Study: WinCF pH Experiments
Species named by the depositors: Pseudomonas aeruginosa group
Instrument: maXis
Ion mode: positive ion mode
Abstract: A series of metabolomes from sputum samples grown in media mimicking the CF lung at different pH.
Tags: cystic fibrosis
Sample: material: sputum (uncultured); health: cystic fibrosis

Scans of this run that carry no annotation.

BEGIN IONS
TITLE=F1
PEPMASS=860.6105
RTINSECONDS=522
146.9940 9
177.1106 9
184.0726 100
185.0757 30
207.1300 9
262.2523 37
263.2581 16
280.2593 9
281.2638 14
283.0080 9
339.3012 10
358.3025 13
378.1313 11
387.2929 13
387.3907 11
389.2591 9
474.3199 14
494.5698 28
495.2995 16
500.4792 20
501.4904 15
502.5109 12
503.5301 11
518.4897 98
519.4927 29
520.5018 17
523.5923 17
548.3401 10
600.1330 11
603.5353 15
634.6388 9
717.6032 11
799.5131 9
843.5912 10
844.6559 9
857.6141 14
END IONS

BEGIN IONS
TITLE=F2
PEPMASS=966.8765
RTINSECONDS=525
115.0859 4
138.0555 4
168.0630 11
184.0710 7
229.2047 6
233.1700 6
294.0962 6
313.2810 6
364.2554 5
366.1373 5
375.0724 5
440.6759 4
462.8980 6
473.3194 6
488.3514 5
492.4005 11
492.5687 6
494.0521 5
494.4322 5
494.5652 100
494.8433 5
495.2938 7
495.5677 34
496.3072 8
496.5339 6
496.5686 13
497.5721 5
576.3790 6
603.4001 7
665.4912 5
702.5446 5
706.5545 4
736.4854 6
742.5612 5
754.5584 4
768.5921 7
END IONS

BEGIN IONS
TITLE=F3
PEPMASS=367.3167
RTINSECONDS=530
95.0829 66
97.1230 100
124.0877 56
137.0321 73
149.0249 60
157.0603 52
165.1586 52
184.0714 70
200.1438 41
245.1578 76
258.1515 38
263.1062 49
281.1251 32
297.1036 38
317.6801 61
336.3630 62
352.3523 50
352.3918 54
353.4128 61
END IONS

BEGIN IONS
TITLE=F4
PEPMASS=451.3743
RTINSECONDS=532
127.0299 30
136.0751 43
137.0600 50
184.2144 34
189.0397 24
198.2208 69
198.9364 32
202.2189 24
213.1899 30
226.2531 85
226.2829 44
227.2557 33
230.2500 36
240.2773 39
244.1008 38
254.2844 100
258.2775 36
279.1921 25
280.2959 39
282.3078 92
286.3080 30
308.3363 38
310.3710 45
340.3191 33
342.1367 44
352.3971 47
363.3052 30
377.3393 64
390.3698 32
395.1245 41
405.2284 31
436.4465 58
436.4808 84
448.3830 36
449.1999 33
449.3727 43
END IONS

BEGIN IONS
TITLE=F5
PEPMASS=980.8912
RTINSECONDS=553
124.0878 10
125.0840 12
166.0925 10
184.0715 17
227.2319 11
235.1015 9
261.1593 7
272.2019 8
272.2708 8
414.6501 8
431.3456 8
454.5115 11
480.4419 7
482.5364 11
488.5889 8
488.8569 7
494.3219 8
494.3555 9
494.5637 100
495.0659 7
495.5664 37
496.5669 30
497.5927 10
498.4228 8
498.4805 9
499.4129 8
502.5019 8
503.5215 8
504.5032 7
506.4944 10
521.3714 8
591.5548 7
605.5605 7
735.5635 8
780.5401 11
796.6216 7
END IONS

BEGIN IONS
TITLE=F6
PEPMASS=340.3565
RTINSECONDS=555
75.0457 5
87.8791 6
98.1012 8
101.0606 7
109.0621 4
125.1153 5
128.1056 6
130.1226 5
165.1641 6
176.8783 4
184.0719 6
184.1069 6
206.0391 7
253.1433 6
264.2721 16
271.3079 5
280.2267 6
281.1125 7
284.2953 13
285.2994 8
287.1940 6
290.3455 6
300.0789 5
311.2128 9
338.3330 6
340.3560 100
END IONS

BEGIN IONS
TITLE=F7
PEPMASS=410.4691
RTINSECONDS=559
113.1342 8
123.1128 5
132.0084 6
184.0770 10
185.0755 4
186.2185 6
191.1440 8
206.1494 8
242.2803 20
243.2828 9
254.2407 6
264.2643 9
267.2878 8
270.2794 12
290.8083 5
293.2778 7
297.3359 11
310.3317 6
315.1829 11
382.1648 9
394.3889 8
395.9458 4
406.8134 6
410.4687 100
END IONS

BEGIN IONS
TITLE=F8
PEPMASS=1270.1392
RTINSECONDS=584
123.1198 9
184.0821 11
384.0881 11
398.3119 10
405.3006 12
406.4179 11
410.4709 100
411.4701 24
412.2210 9
413.2669 8
422.4131 10
438.4673 10
460.2846 9
483.5447 8
489.3888 13
494.5627 11
732.5684 25
733.5594 11
735.5743 9
747.6164 9
756.5475 9
758.5721 15
759.5746 20
760.5797 28
761.6014 18
761.7834 11
772.6133 24
773.6349 10
776.5577 11
785.5740 10
786.6025 13
788.6212 10
789.6340 10
795.5952 10
880.7270 10
918.6328 9
END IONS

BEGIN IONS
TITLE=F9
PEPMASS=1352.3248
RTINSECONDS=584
177.8495 4
213.2422 4
459.3724 3
468.4574 4
473.3878 3
476.0297 5
476.3420 4
480.5160 4
490.4242 3
491.3608 4
493.2927 5
494.0081 4
494.5662 100
495.5685 41
495.8579 4
496.5730 11
498.5970 4
517.2492 3
521.3577 4
522.6016 6
523.5977 4
690.2441 3
734.5719 4
756.5530 4
760.5770 6
762.6121 4
786.5828 4
810.5960 4
820.5643 3
838.6274 3
889.7461 3
892.5469 3
901.7575 3
905.7433 3
906.7280 3
907.7767 8
END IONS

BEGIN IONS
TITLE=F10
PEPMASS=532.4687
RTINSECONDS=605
95.0462 11
111.0932 13
118.0821 10
150.0655 10
154.1274 10
209.1520 9
213.8175 17
247.2197 11
257.3158 11
265.1677 13
266.2452 11
276.1353 9
284.2833 12
291.1180 10
292.2315 10
296.3302 11
329.2921 11
343.2889 9
375.0151 10
377.2974 11
385.3907 11
390.3035 9
442.4475 14
446.3613 11
459.5347 10
473.4964 11
485.9346 11
486.4343 9
487.3773 9
529.4471 15
530.2188 10
530.2645 13
530.3913 11
530.4613 10
530.5400 11
532.4702 100
END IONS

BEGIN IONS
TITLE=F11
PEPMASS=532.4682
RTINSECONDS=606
101.9154 5
111.0427 8
124.0846 11
153.1564 8
184.1199 7
204.1484 9
256.2660 10
268.3065 5
279.2618 6
280.2725 6
283.2688 5
298.2650 8
306.2768 7
316.1831 6
332.1727 7
337.3589 5
385.9483 6
387.3788 7
398.4385 7
400.2738 6
431.3948 7
463.3813 8
474.4217 7
485.4169 12
491.4883 6
496.8606 7
497.4022 6
500.2035 6
516.5348 7
529.4552 5
529.5599 6
530.3735 7
530.4236 6
530.4743 5
530.5292 7
532.4692 100
END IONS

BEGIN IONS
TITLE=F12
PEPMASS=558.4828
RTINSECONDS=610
107.0575 9
111.0888 10
112.1177 9
117.0667 11
127.1509 9
132.0110 11
132.1001 10
140.0642 8
166.0948 28
191.0950 12
229.0541 9
232.8937 15
236.2272 9
252.2863 8
264.2627 10
265.2611 8
269.2646 10
270.3257 9
277.0439 9
278.0406 12
279.1621 8
282.2827 9
286.3049 8
319.2159 8
343.3141 9
437.1817 13
457.3123 10
475.3269 9
485.3336 9
513.4807 10
514.4361 11
515.4194 10
516.5076 16
555.5971 13
556.5782 9
558.4847 100
END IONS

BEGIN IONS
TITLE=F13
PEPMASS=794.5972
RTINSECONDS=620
107.0859 4
125.0033 5
131.0690 8
164.0079 10
184.0716 100
184.1381 4
185.0757 5
189.1090 6
191.1245 5
195.0105 6
258.2782 5
265.2489 5
269.2832 4
339.2827 6
340.2994 5
342.3191 5
403.3283 4
432.3184 5
433.3564 5
494.5643 10
495.5617 6
509.5837 5
510.5627 10
524.4734 4
605.5397 6
605.5703 9
606.5493 9
607.5582 5
725.5530 5
733.6414 4
734.5212 5
735.5279 12
735.6002 5
736.5339 4
792.5978 6
794.5986 12
END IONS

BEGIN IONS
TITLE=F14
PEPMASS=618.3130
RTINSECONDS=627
98.0754 8
125.0661 10
132.0795 9
149.1001 12
175.0505 10
177.1163 9
252.3147 9
254.2872 9
256.2642 9
308.2978 10
315.0575 13
333.0633 63
333.1195 10
334.0672 24
334.1319 14
335.0609 20
376.3283 9
388.9493 9
420.4582 9
439.4915 8
466.5531 9
494.3834 9
509.2690 15
521.2215 100
521.3037 12
522.2285 48
523.2189 49
523.5700 9
524.2290 16
527.8040 9
538.6964 10
547.1397 10
558.5623 9
577.2831 13
616.4972 15
616.5666 8
END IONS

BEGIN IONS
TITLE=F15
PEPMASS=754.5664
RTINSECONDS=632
111.1139 15
135.1329 11
146.9841 36
161.1344 14
167.1750 14
174.0315 18
184.0730 100
220.2033 13
243.2132 13
263.2350 13
287.2335 14
337.2752 31
339.2895 12
362.2675 13
364.2926 14
389.3033 13
390.2768 24
392.2726 11
414.2772 13
418.3207 12
439.5037 13
492.3521 12
562.4445 12
573.4923 20
583.2820 11
589.5541 15
591.5878 11
615.5729 23
617.5685 12
633.5771 15
670.5099 16
672.0344 17
697.4816 28
698.4885 12
709.5070 21
752.5374 14
END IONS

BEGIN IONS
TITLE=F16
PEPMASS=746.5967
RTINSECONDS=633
84.9447 4
103.9013 4
104.1061 8
119.0839 6
130.0699 5
182.0138 4
184.0727 100
184.1169 7
185.0243 6
185.0724 10
186.0705 7
186.8484 3
198.0539 6
239.2396 4
266.2523 3
267.2782 7
308.3008 5
310.3144 6
339.2888 3
364.3320 4
389.3015 4
434.2309 4
444.3379 4
461.3650 4
575.5111 4
577.5082 5
584.5575 5
602.4958 6
605.5441 22
606.5536 21
607.5612 4
609.6650 4
703.4443 3
704.4991 4
742.5705 4
746.5988 15
END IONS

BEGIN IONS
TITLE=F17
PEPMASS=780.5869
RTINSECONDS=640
85.0877 10
95.0837 9
133.1049 9
135.0843 10
146.9796 30
179.9869 9
184.0715 100
209.7988 9
279.0794 20
286.3078 10
334.3044 9
336.3371 11
337.2749 26
338.2799 17
339.2947 10
361.2702 59
362.2732 13
364.2869 9
387.2872 20
389.3010 45
390.2997 27
392.2852 11
392.3087 15
420.3182 18
421.3173 9
421.3454 10
483.5397 11
494.5225 17
496.2986 9
508.5753 11
510.5605 19
599.4833 14
640.5629 11
641.5884 16
723.4832 22
778.5544 15
END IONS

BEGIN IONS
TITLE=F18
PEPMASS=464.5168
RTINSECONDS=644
124.0831 8
129.0856 7
151.1188 10
153.0849 8
179.1823 9
196.1480 7
200.2026 9
212.1055 7
214.2095 9
214.2473 12
228.1282 9
228.2292 10
235.2534 8
239.0522 7
239.1321 10
240.0028 8
242.2785 12
243.2905 9
244.2650 11
254.2441 9
256.2596 11
263.1574 8
270.3167 16
275.1082 9
275.2697 9
281.7483 8
282.3258 9
294.3174 9
346.2554 7
354.1750 11
408.4513 10
426.2366 8
461.4841 10
462.4780 12
462.4849 7
464.5167 100
END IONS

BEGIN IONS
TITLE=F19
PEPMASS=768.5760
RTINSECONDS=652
91.0087 7
119.8988 6
120.9642 8
146.9786 6
161.1268 6
164.0067 32
164.0364 7
175.1321 7
184.0720 100
184.1144 7
195.0043 15
226.9500 8
233.0736 12
239.0615 7
249.1387 7
275.1215 7
275.8968 7
287.2671 7
337.2600 7
341.2985 6
438.4995 10
439.5012 7
482.5249 10
494.3431 6
495.5504 8
510.5464 12
515.4055 9
520.5248 6
522.6012 14
561.4956 6
600.5268 7
605.5382 8
627.5349 7
709.5068 9
766.8159 7
768.5718 16
END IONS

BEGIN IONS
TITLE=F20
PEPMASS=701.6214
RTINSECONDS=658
137.1762 8
139.8293 6
163.0465 5
166.1454 6
166.1685 7
184.1031 6
184.1295 100
185.1333 5
203.1267 7
228.2551 6
272.2321 7
311.3419 5
313.3692 5
339.4073 7
365.3778 7
423.8624 4
515.6125 4
516.5203 5
517.7681 7
522.4835 4
532.2674 6
551.4862 5
560.7008 4
561.6639 4
561.7110 5
561.7534 5
563.7248 5
584.1325 8
607.5782 6
670.9771 4
685.6489 17
686.6389 8
686.7705 6
690.2187 4
698.6639 5
701.6222 52
END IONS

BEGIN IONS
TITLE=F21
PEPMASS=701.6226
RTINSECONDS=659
109.1323 7
128.0902 12
148.1637 9
163.0460 8
166.1504 8
182.8831 8
183.8981 11
184.1292 100
184.1786 12
185.1322 7
191.8216 6
252.1451 6
253.1437 5
279.3433 7
297.3618 6
333.2855 11
338.3897 7
339.3904 11
363.2943 9
515.6529 9
561.6788 9
561.7202 5
562.7667 6
563.6939 9
563.7433 5
603.7396 9
607.5587 8
607.5925 9
622.2862 8
638.6793 7
685.6360 35
686.6364 19
687.6405 7
698.8054 6
699.8151 7
701.6239 54
END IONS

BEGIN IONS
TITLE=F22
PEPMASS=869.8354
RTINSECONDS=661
99.9609 2
118.0876 2
118.1265 2
124.1254 4
125.1286 4
146.1212 2
147.0985 2
149.1172 3
150.1099 11
150.1499 2
150.8279 2
151.1748 3
165.1614 18
166.1481 5
167.1335 2
187.1992 3
201.1735 2
201.2299 2
202.1532 2
202.1860 2
203.1479 2
203.1908 3
204.1827 7
205.1775 4
206.0756 2
206.1550 4
206.1946 4
207.1569 3
207.1860 100
208.1729 40
209.1698 36
210.1774 5
210.2262 4
211.1522 3
301.3762 2
333.3292 2
END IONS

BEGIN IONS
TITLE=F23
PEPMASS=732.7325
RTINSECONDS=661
66.0020 6
125.1686 4
135.1671 4
149.1748 4
180.0978 4
184.1274 100
185.1329 8
197.0777 4
255.1976 4
264.3195 4
265.3320 4
283.3483 4
317.0541 6
337.3763 8
338.3788 4
339.3910 24
340.3907 5
391.3926 4
392.4132 5
420.4434 5
538.7587 4
551.5052 7
552.5151 4
591.7053 4
607.5695 8
608.5757 5
664.6613 13
665.1396 4
665.6473 4
670.6320 4
686.6432 5
687.6506 41
688.6520 36
689.6535 10
690.6635 4
706.6847 5
END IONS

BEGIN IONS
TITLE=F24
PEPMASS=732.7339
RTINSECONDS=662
95.1176 6
121.0024 6
149.0508 6
166.1480 6
175.2012 5
177.2094 8
184.1279 100
185.1315 13
187.1395 6
191.1312 8
247.3103 6
337.3689 6
339.3873 11
340.3995 8
341.3990 5
449.4630 5
495.4141 5
497.4472 7
551.4814 6
552.5652 5
560.6702 6
590.7145 5
603.7106 6
607.5639 6
608.5724 12
608.9830 6
622.1279 5
663.6645 7
664.6473 9
686.6450 7
686.7393 6
687.5887 6
687.6516 27
688.6520 27
688.7842 5
689.6609 8
END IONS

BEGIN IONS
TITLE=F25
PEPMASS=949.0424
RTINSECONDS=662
148.0719 8
165.0990 5
281.2507 6
282.2318 9
282.9536 5
283.1931 5
283.2438 8
283.2554 10
284.3063 5
284.9973 5
285.2310 9
285.2697 9
286.2252 5
287.2471 13
287.2721 7
288.2823 5
289.1539 5
289.2261 9
290.2534 10
291.2795 7
291.3199 5
522.7653 5
539.0173 5
551.4960 6
604.7824 5
605.7859 10
607.5705 31
608.5823 14
611.6646 5
663.6568 100
664.6560 56
665.6545 15
665.7151 5
666.8174 8
703.1852 6
884.2666 9
END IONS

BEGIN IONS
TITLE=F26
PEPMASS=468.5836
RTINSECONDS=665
95.1013 36
100.1307 36
122.1018 39
137.1508 92
145.1612 38
150.1637 33
172.1933 48
173.1415 33
198.2133 51
198.2508 41
199.2445 41
226.2848 43
230.2870 33
240.3029 48
242.2806 40
244.2944 100
245.3112 44
255.3210 32
256.2971 48
268.3165 52
268.3384 56
269.2896 48
272.3346 40
273.3300 36
284.3538 31
310.3589 46
311.1615 43
331.2061 38
335.7511 38
338.4155 43
341.2115 34
344.1776 40
371.6724 38
440.2551 43
466.3497 32
466.3798 39
END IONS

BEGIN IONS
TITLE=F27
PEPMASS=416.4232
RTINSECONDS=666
106.0644 5
108.0470 7
124.0877 3
125.0794 3
133.1026 5
149.0952 5
153.0826 4
166.1000 4
176.1067 3
198.2277 7
242.1264 6
247.0974 7
251.2833 4
257.7619 5
262.2524 5
311.2120 5
326.2147 4
335.1827 5
342.7214 5
345.2246 3
355.0026 5
364.0254 4
369.3390 4
371.2444 5
385.2963 6
390.1301 3
400.3771 6
414.1439 3
414.3745 3
416.4250 100
END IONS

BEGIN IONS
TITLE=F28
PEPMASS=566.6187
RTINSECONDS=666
75.9297 13
133.0866 14
191.1829 15
240.2665 13
241.2642 16
242.2453 13
253.2755 13
254.2872 32
261.2330 13
262.2509 52
263.2532 22
263.2964 13
264.2621 40
265.2687 15
268.2967 21
270.3225 26
273.3014 13
280.2609 31
282.3142 100
283.3211 49
284.2956 63
285.3021 35
286.3068 29
296.3291 23
395.4429 13
410.4620 14
508.5290 13
510.5634 82
511.5554 17
520.5814 25
521.3481 13
521.5751 14
531.5140 14
548.5690 16
549.5391 13
564.6303 41
END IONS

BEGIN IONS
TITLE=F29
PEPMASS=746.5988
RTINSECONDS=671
135.1124 7
143.0419 7
167.1292 9
176.0701 11
183.2098 8
184.0731 100
185.0735 11
222.1491 7
253.1400 8
336.1923 9
339.3230 7
355.0783 8
361.2700 12
387.2927 7
390.2838 8
452.5207 15
464.3199 7
510.3022 12
510.5570 15
522.5900 8
523.6006 8
603.5400 15
605.5533 65
605.6205 8
606.5508 27
609.5151 10
620.5376 9
683.9455 8
700.9291 10
742.2050 7
743.5756 8
743.8427 8
744.5919 30
744.7442 7
744.8339 22
744.8880 7
END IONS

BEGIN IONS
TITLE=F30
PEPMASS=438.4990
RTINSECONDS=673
96.0894 6
122.1005 5
124.0831 4
137.0947 5
153.0898 5
170.1824 4
184.9757 4
186.1807 5
187.2182 4
200.1984 8
200.2419 4
214.2152 6
214.2472 4
216.2683 5
228.2322 7
234.0871 4
242.2473 11
242.2829 9
251.1947 5
258.2857 4
268.3029 5
270.2694 4
275.0092 5
284.2929 5
285.2965 4
312.3277 4
325.3245 5
349.1836 4
368.1819 4
400.2255 4
402.2960 4
412.3977 4
422.4649 6
433.4072 4
436.3378 4
438.4980 100
END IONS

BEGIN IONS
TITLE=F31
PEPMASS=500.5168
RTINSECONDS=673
107.1006 13
110.0728 12
113.1322 12
124.0919 9
217.0759 11
228.2033 7
245.2632 10
254.2769 12
258.1160 9
260.2889 8
267.1190 8
268.3029 9
269.2154 9
269.3034 8
272.2275 10
272.2918 10
273.2978 9
283.3152 8
284.2462 17
284.3165 12
286.3033 9
300.3188 10
301.1840 9
339.1974 8
372.2820 10
383.1451 10
389.2545 13
412.3896 9
433.3823 8
440.7127 11
479.5370 16
480.5277 9
497.5381 62
498.4343 9
498.5473 48
500.5162 100
END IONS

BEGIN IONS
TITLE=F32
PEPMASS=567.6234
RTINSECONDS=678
110.1083 11
140.1606 10
195.0638 8
229.0479 9
237.1476 8
239.1076 10
240.2670 14
254.2834 20
256.2736 12
258.2694 8
268.2974 10
269.2977 9
269.3394 10
270.3135 8
282.3138 100
283.3186 18
284.2897 25
285.2935 19
286.3071 11
310.3007 8
312.3279 12
324.3574 12
326.3473 8
394.4424 11
454.4514 9
506.5594 10
506.5895 10
510.5546 30
511.5577 18
520.5823 32
521.5867 20
524.5652 11
564.5438 12
564.6407 15
565.6152 8
567.6227 12
END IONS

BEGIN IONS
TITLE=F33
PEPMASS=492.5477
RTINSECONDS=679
94.0892 28
111.1161 28
124.0889 54
135.0036 22
172.1827 24
194.1296 32
200.1973 22
228.2547 25
240.2630 49
242.2455 25
242.2797 31
244.2623 24
252.2624 24
254.2400 26
254.2802 29
268.2966 54
270.3162 26
272.3068 24
279.1623 28
280.3059 26
285.1153 25
296.3286 35
321.0512 32
340.7704 32
351.2563 23
355.1451 28
375.1994 21
377.2892 22
385.2341 37
445.3283 38
452.5259 24
478.5034 44
489.5226 22
490.4609 24
490.5389 100
492.5474 94
END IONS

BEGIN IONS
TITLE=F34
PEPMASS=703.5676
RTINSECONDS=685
48.8969 6
109.1068 8
133.0766 5
139.1379 6
163.1051 6
166.0926 10
184.0719 100
184.1107 6
185.0734 11
202.1131 7
228.1932 5
258.2649 7
286.3029 6
308.2890 5
313.2742 5
335.2536 5
339.2849 12
339.3203 5
340.1703 5
340.1960 6
353.2836 6
365.2493 5
421.2712 6
449.0961 5
466.5284 6
491.4413 6
505.4691 6
522.5942 14
523.5897 5
552.6040 6
563.5377 6
607.5587 5
661.4422 6
672.6545 6
684.7253 6
701.5447 5
END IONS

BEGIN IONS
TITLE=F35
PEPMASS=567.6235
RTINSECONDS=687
105.0716 16
111.1137 9
125.1391 9
140.1062 8
184.9781 10
218.1136 10
240.2657 11
254.2834 29
256.2646 16
259.0618 9
268.2974 19
269.2976 12
270.3162 17
271.3162 9
282.3112 100
283.3156 15
284.2883 28
285.2936 13
287.1520 9
296.3255 12
312.3203 15
321.1429 10
324.3604 8
328.3235 9
354.3316 9
410.4377 12
411.3725 8
464.5118 13
507.5689 9
510.5537 13
520.5767 28
521.5731 16
564.6347 9
565.4696 11
565.6588 13
567.6222 10
END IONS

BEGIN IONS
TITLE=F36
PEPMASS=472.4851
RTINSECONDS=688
116.0667 6
133.1210 6
141.0918 5
208.0378 5
217.1026 5
240.2708 5
245.1143 6
246.2671 5
247.1600 4
279.0958 5
290.2974 5
291.1753 4
298.2937 5
308.9265 5
309.1326 5
311.2507 5
312.2123 4
324.3291 4
325.2139 5
340.3174 6
360.3372 4
406.8827 4
410.0001 4
427.2515 6
429.2837 5
441.5317 4
444.7118 4
449.4401 5
451.5051 5
451.5334 6
465.6563 7
469.2664 6
469.5405 17
470.4238 10
470.5276 11
472.4856 100
END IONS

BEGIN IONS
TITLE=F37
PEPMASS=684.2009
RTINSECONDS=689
124.0899 25
147.0697 15
149.0453 29
151.0367 15
167.0542 23
221.0828 36
222.0867 15
226.0400 19
239.0951 49
241.0938 31
273.2292 16
281.0500 17
285.0079 17
299.0648 23
300.0575 18
323.3240 16
341.0150 16
342.0146 16
342.0815 16
343.0786 15
354.7256 15
355.0663 79
356.0718 38
357.0629 19
359.0265 100
360.0255 29
361.0247 21
363.0174 23
373.0785 24
416.0475 15
429.0880 81
430.0873 24
431.0836 32
475.0108 18
615.4933 15
616.4988 19
END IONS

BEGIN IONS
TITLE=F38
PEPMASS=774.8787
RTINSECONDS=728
110.1084 7
111.1224 10
120.9722 9
124.0855 9
164.0065 16
166.0949 7
184.0722 100
184.0965 10
185.0766 13
186.0776 9
195.0020 13
267.1780 8
267.2307 10
307.2238 8
377.2583 9
390.2716 9
421.3024 8
465.2274 8
466.5338 45
467.5368 13
467.6573 9
494.5647 7
496.5527 12
508.5453 12
509.5398 8
522.5969 32
554.6092 9
635.5505 8
641.5731 7
719.4948 8
731.5057 8
771.6475 12
771.7015 8
772.6218 17
772.6818 11
774.8730 27
END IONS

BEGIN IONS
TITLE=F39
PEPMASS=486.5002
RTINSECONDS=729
109.1036 12
132.1003 11
146.9986 8
148.9936 10
153.1247 11
163.1520 8
175.1455 9
186.1867 10
226.2533 12
241.2585 9
242.2506 10
258.2733 10
261.2495 12
279.1427 9
283.3228 8
284.3241 10
285.3339 14
286.3522 11
287.3184 8
290.2233 9
292.1432 8
294.1170 10
296.2823 12
296.9225 10
319.2662 8
357.1638 12
397.2299 9
421.8948 12
431.3088 12
453.2584 8
465.5175 13
483.5310 29
484.3497 8
484.5378 22
484.6779 8
486.4989 100
END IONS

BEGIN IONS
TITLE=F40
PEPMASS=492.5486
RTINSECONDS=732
137.1389 6
149.1315 3
167.1004 3
208.1752 5
210.2193 4
212.2358 4
219.7580 4
226.2557 9
228.2274 5
229.2314 5
240.2631 3
242.2445 8
242.2829 11
254.2822 5
268.2920 5
270.2767 3
270.3091 4
271.0351 4
293.1353 5
398.2953 4
401.3517 4
403.0699 4
405.1798 3
435.2259 3
441.4601 5
445.3617 6
447.3055 4
447.3434 5
464.5068 4
478.3127 4
478.5334 4
487.1961 3
490.3118 3
490.4900 4
490.5298 10
492.5486 100
END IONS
